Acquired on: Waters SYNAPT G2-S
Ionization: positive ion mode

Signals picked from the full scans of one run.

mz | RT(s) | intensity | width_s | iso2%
107.079 | 543 | 2.2e2 | 8 | -
170.092 | 544 | 3.4e2 | 26 | -
269.135 | 544 | 2.2e2 | 17 | -
182.185 | 545 | 3.9e2 | 49 | -
149.090 | 545 | 3.5e2 | 18 | -
249.144 | 545 | 3.3e2 | 32 | -
138.983 | 545 | 2.4e2 | 6 | -
389.250 | 545 | 2.2e2 | 9 | -
179.058 | 546 | 3.8e2 | 6 | -
156.036 | 546 | 3.6e2 | 44 | -
114.965 | 546 | 3.4e2 | 11 | -
219.054 | 546 | 2.7e2 | 11 | -
199.092 | 546 | 2.1e2 | 11 | -
181.927 | 547 | 4.0e2 | 7 | -
131.944 | 547 | 3.3e2 | 23 | -
197.125 | 547 | 2.9e2 | 13 | -
209.924 | 547 | 2.1e2 | 17 | -
93.063 | 547 | 1.8e2 | 26 | -
151.917 | 547 | 1.6e2 | 11 | -
213.883 | 547 | 1.4e2 | 5 | -
302.080 | 548 | 2.7e2 | 23 | -
312.324 | 548 | 2.4e2 | 11 | -
207.134 | 548 | 2.1e2 | 11 | -
101.943 | 548 | 1.5e2 | 4 | -
99.961 | 549 | 4.4e2 | 13 | -
329.196 | 549 | 3.9e2 | 12 | -
413.272 | 549 | 3.8e2 | 51 | -
281.099 | 549 | 3.5e2 | 24 | -
235.131 | 549 | 2.8e2 | 14 | -
137.090 | 549 | 1.8e2 | 8 | -
225.107 | 550 | 4.6e2 | 5 | -
135.073 | 550 | 3.2e2 | 37 | -
235.165 | 550 | 2.6e2 | 17 | -
181.117 | 550 | 2.4e2 | 16 | -
170.112 | 550 | 2.4e2 | 14 | -
383.261 | 550 | 1.8e2 | 9 | -
144.133 | 550 | 4.6e2 | 4 | -
209.150 | 550 | 3.6e2 | 9 | -
291.157 | 550 | 2.9e2 | 15 | -
317.049 | 550 | 2.7e2 | 14 | -
